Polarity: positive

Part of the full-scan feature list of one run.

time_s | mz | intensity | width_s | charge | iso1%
1030 | 566.517 | 8.8e1 | 13 | - | -
1030 | 564.506 | 8.0e1 | 5 | - | -
1030 | 582.538 | 7.3e1 | 7 | - | -
1030 | 552.504 | 7.1e1 | 35 | 1 | 56
1030 | 554.520 | 6.8e1 | 2 | - | -
1030 | 637.581 | 6.2e1 | 4 | - | -
1030 | 602.509 | 6.1e1 | 7 | - | -
1030 | 617.524 | 5.7e1 | 7 | - | -
1030 | 592.531 | 1.1e2 | 25 | - | -
1030 | 226.946 | 1.1e2 | 30 | - | -
1030 | 578.519 | 9.0e1 | 21 | - | -
1030 | 568.530 | 7.7e1 | 29 | 1 | 44
1031 | 609.552 | 5.8e1 | 12 | - | -
1031 | 636.584 | 9.3e1 | 7 | - | -
1031 | 158.963 | 7.7e1 | 10 | - | -
1031 | 716.619 | 5.7e1 | 8 | - | -
1032 | 660.576 | 7.9e1 | 17 | - | -
1032 | 596.564 | 7.6e1 | 7 | - | -
1032 | 623.574 | 6.7e1 | 6 | - | -
1032 | 650.599 | 9.2e1 | 10 | - | -
1032 | 538.486 | 6.5e1 | 15 | - | -
1032 | 621.554 | 6.5e1 | 7 | - | -
1032 | 605.518 | 6.3e1 | 10 | - | -
1033 | 582.547 | 8.6e1 | 9 | - | -
1033 | 568.536 | 7.3e1 | 8 | - | -
1033 | 562.484 | 6.5e1 | 14 | - | -
1034 | 634.569 | 1.0e2 | 11 | - | -
1034 | 442.274 | 8.7e1 | 7 | - | -
1034 | 638.590 | 8.6e1 | 11 | - | -
1034 | 399.289 | 8.0e1 | 16 | - | -
1034 | 421.304 | 6.6e1 | 6 | - | -
1034 | 658.569 | 6.0e1 | 13 | - | -
1034 | 674.590 | 5.8e1 | 5 | - | -
1034 | 648.582 | 9.3e1 | 16 | - | -
1034 | 644.545 | 7.5e1 | 18 | - | -
1034 | 690.617 | 6.9e1 | 6 | - | -
1034 | 647.569 | 6.3e1 | 13 | - | -
1035 | 614.505 | 5.7e1 | 4 | - | -
1035 | 692.632 | 6.5e1 | 3 | - | -
1036 | 608.560 | 1.1e2 | 13 | - | -
1036 | 592.533 | 9.8e1 | 21 | - | -
1036 | 662.594 | 8.6e1 | 16 | - | -
1036 | 430.884 | 7.0e1 | 13 | - | -
1036 | 564.496 | 7.6e1 | 6 | - | -
1037 | 708.448 | 1.8e2 | 4 | 1 | 43
1037 | 686.396 | 1.4e2 | 6 | - | -
1037 | 694.444 | 8.5e1 | 7 | - | -
1037 | 663.397 | 7.8e1 | 6 | 1 | 61
1037 | 590.510 | 7.6e1 | 8 | - | -
1037 | 487.324 | 6.0e1 | 14 | - | -
1037 | 750.455 | 4.2e2 | 5 | 1 | 55
1037 | 685.375 | 2.3e2 | 6 | - | -
1037 | 764.466 | 2.2e2 | 4 | 1 | 45
1037 | 607.546 | 6.3e1 | 11 | - | -
1037 | 602.512 | 6.1e1 | 5 | - | -
1037 | 656.545 | 5.7e1 | 5 | - | -
1038 | 763.447 | 8.3e1 | 7 | - | -
1038 | 576.500 | 7.6e1 | 34 | - | -
1038 | 635.566 | 5.8e1 | 8 | - | -
1038 | 608.552 | 9.8e1 | 4 | - | -
1038 | 610.561 | 8.3e1 | 13 | - | -
1038 | 566.525 | 7.8e1 | 10 | - | -
1038 | 616.515 | 7.3e1 | 9 | - | -
1038 | 652.599 | 6.2e1 | 3 | - | -
1038 | 688.598 | 5.7e1 | 8 | - | -
1039 | 663.602 | 6.1e1 | 5 | - | -
1039 | 690.607 | 6.9e1 | 7 | - | -
1040 | 660.586 | 7.8e1 | 4 | - | -
1040 | 338.330 | 6.8e1 | 4 | - | -
1040 | 562.494 | 6.0e1 | 4 | - | -
1041 | 580.531 | 9.4e1 | 14 | - | -
1041 | 603.510 | 6.0e1 | 21 | - | -
1041 | 620.560 | 1.0e2 | 10 | - | -
1041 | 421.304 | 9.5e1 | 8 | - | -
1041 | 646.565 | 8.2e1 | 24 | - | -
1041 | 664.595 | 7.6e1 | 4 | - | -
1042 | 618.538 | 9.1e1 | 9 | - | -
1042 | 664.617 | 7.8e1 | 6 | - | -
1042 | 595.535 | 6.1e1 | 4 | - | -
1042 | 621.383 | 5.0e2 | 16 | 1 | 36
1042 | 649.578 | 5.9e1 | 16 | - | -
1043 | 604.524 | 9.3e1 | 24 | - | -
1043 | 632.549 | 9.2e1 | 32 | - | -
1043 | 636.586 | 8.9e1 | 9 | - | -
1043 | 662.587 | 8.7e1 | 22 | - | -
1043 | 623.578 | 6.5e1 | 5 | - | -
1043 | 608.560 | 1.0e2 | 6 | - | -
1043 | 566.513 | 8.2e1 | 10 | - | -
1043 | 554.523 | 6.5e1 | 10 | - | -
1043 | 617.525 | 5.8e1 | 6 | - | -
1044 | 622.574 | 1.0e2 | 13 | - | -
1044 | 607.538 | 6.4e1 | 9 | - | -
1044 | 674.591 | 6.3e1 | 5 | - | -
1044 | 562.485 | 6.0e1 | 13 | - | -
1044 | 635.582 | 5.7e1 | 8 | - | -
1044 | 578.514 | 8.4e1 | 9 | - | -
1044 | 636.573 | 8.2e1 | 3 | - | -
1044 | 652.599 | 7.2e1 | 4 | - | -
1044 | 550.484 | 6.6e1 | 12 | - | -
1045 | 590.517 | 8.7e1 | 19 | - | -
1045 | 568.532 | 7.1e1 | 18 | - | -
1045 | 619.542 | 6.5e1 | 5 | - | -
1045 | 595.544 | 6.1e1 | 9 | - | -
1045 | 602.515 | 6.0e1 | 12 | - | -
1045 | 702.604 | 5.8e1 | 8 | - | -
1046 | 610.569 | 8.3e1 | 12 | - | -
1046 | 704.618 | 6.2e1 | 4 | - | -
1047 | 101.075 | 7.9e1 | 19 | - | -
1047 | 630.532 | 7.3e1 | 7 | - | -
1047 | 660.586 | 6.3e1 | 6 | - | -
1048 | 606.549 | 1.0e2 | 8 | - | -
1048 | 620.559 | 9.0e1 | 11 | - | -
1048 | 430.890 | 6.8e1 | 11 | - | -
1048 | 635.567 | 6.5e1 | 10 | - | -
1048 | 672.572 | 5.7e1 | 3 | - | -
1048 | 652.611 | 8.1e1 | 13 | - | -
1048 | 593.523 | 5.8e1 | 5 | - | -
1049 | 658.565 | 6.6e1 | 9 | - | -
1050 | 797.446 | 3.8e3 | 3 | 1 | 49
1050 | 771.396 | 4.2e2 | 3 | 1 | 45
1050 | 792.492 | 3.6e2 | 3 | 1 | 41
1050 | 821.466 | 3.6e2 | 6 | 1 | 56
1050 | 865.427 | 3.0e2 | 3 | 1 | 46
1050 | 731.369 | 2.8e2 | 3 | 1 | 43
1050 | 813.424 | 9.7e1 | 3 | - | -
1050 | 833.397 | 7.5e1 | 3 | - | -
1050 | 754.340 | 6.8e1 | 3 | - | -
1050 | 691.347 | 2.3e2 | 3 | - | -
1050 | 1021.545 | 1.5e2 | 6 | 1 | 46
1050 | 1022.540 | 8.5e1 | 5 | - | -
1050 | 596.559 | 7.3e1 | 6 | - | -
1051 | 638.590 | 8.2e1 | 13 | - | -
1051 | 594.540 | 9.4e1 | 11 | - | -
1051 | 632.559 | 9.0e1 | 5 | - | -
1051 | 692.627 | 8.2e1 | 6 | - | -
1051 | 616.513 | 7.1e1 | 10 | - | -
1052 | 608.553 | 1.1e2 | 11 | 1 | 57
1052 | 606.538 | 1.0e2 | 24 | - | -
1052 | 630.543 | 7.0e1 | 4 | - | -
1052 | 622.387 | 7.7e1 | 2 | - | -
1052 | 582.542 | 7.3e1 | 14 | - | -
1052 | 666.610 | 6.1e1 | 3 | - | -
1052 | 651.597 | 6.0e1 | 4 | - | -
1053 | 610.567 | 8.6e1 | 15 | - | -
1053 | 644.544 | 6.7e1 | 13 | - | -
1053 | 619.538 | 6.5e1 | 18 | - | -
1053 | 605.523 | 6.1e1 | 18 | - | -
1053 | 662.599 | 8.5e1 | 7 | - | -
1053 | 676.602 | 7.7e1 | 9 | - | -
1053 | 688.595 | 6.8e1 | 6 | - | -
1053 | 660.572 | 6.3e1 | 4 | - | -
1053 | 576.497 | 6.0e1 | 3 | - | -
1053 | 672.567 | 5.9e1 | 7 | - | -
1054 | 607.543 | 6.2e1 | 5 | - | -
1055 | 201.227 | 6.9e1 | 3 | - | -
1056 | 171.181 | 3.5e2 | 4 | 1 | 16
1056 | 100.115 | 1.9e2 | 3 | - | -
1056 | 144.982 | 3.0e2 | 7 | 1 | 11
1056 | 630.541 | 5.8e1 | 5 | - | -
1057 | 674.584 | 6.3e1 | 6 | - | -
1058 | 822.466 | 8.0e1 | 7 | 1 | 42
1058 | 1022.560 | 7.4e1 | 7 | - | -
1058 | 636.578 | 9.5e1 | 10 | - | -
1058 | 566.507 | 5.9e1 | 5 | - | -
1059 | 734.717 | 6.6e1 | 3 | - | -
1059 | 552.498 | 6.5e1 | 15 | - | -
1059 | 676.599 | 6.3e1 | 3 | - | -
1059 | 678.615 | 7.5e1 | 4 | - | -
1059 | 660.580 | 6.6e1 | 5 | - | -
1060 | 838.764 | 1.2e2 | 10 | - | -
1060 | 1021.546 | 6.9e1 | 2 | - | -
1060 | 634.825 | 1.5e2 | 11 | - | -
1060 | 265.953 | 1.1e2 | 34 | - | -
1061 | 430.885 | 2.6e2 | 11 | - | -
1061 | 566.843 | 1.6e2 | 11 | - | -
1061 | 702.803 | 1.6e2 | 11 | - | -
1061 | 770.780 | 1.5e2 | 10 | - | -
1061 | 362.906 | 1.5e2 | 12 | - | -
1061 | 469.892 | 9.1e1 | 13 | - | -
1061 | 226.945 | 3.5e2 | 13 | - | -
1061 | 498.868 | 1.5e2 | 5 | - | -
1061 | 606.545 | 7.3e1 | 5 | - | -
1062 | 265.950 | 1.1e2 | 5 | - | -
1062 | 741.813 | 6.8e1 | 10 | - | -
1062 | 706.631 | 5.9e1 | 5 | - | -
1062 | 634.569 | 1.0e2 | 22 | 1 | 63
1062 | 974.720 | 9.0e1 | 8 | - | -
1062 | 1042.694 | 7.5e1 | 7 | - | -
1062 | 802.716 | 6.7e1 | 11 | - | -
1062 | 673.825 | 6.4e1 | 6 | - | -
1063 | 594.544 | 8.9e1 | 8 | - | -
1063 | 616.524 | 6.0e1 | 3 | - | -
1063 | 822.451 | 5.6e1 | 9 | - | -
1063 | 648.585 | 9.0e1 | 13 | - | -
1063 | 621.388 | 7.6e1 | 6 | - | -
1063 | 564.502 | 6.0e1 | 11 | - | -
1064 | 618.537 | 8.7e1 | 18 | - | -
1064 | 646.555 | 7.6e1 | 7 | - | -
1065 | 578.515 | 7.3e1 | 8 | - | -
1065 | 644.559 | 6.8e1 | 3 | - | -
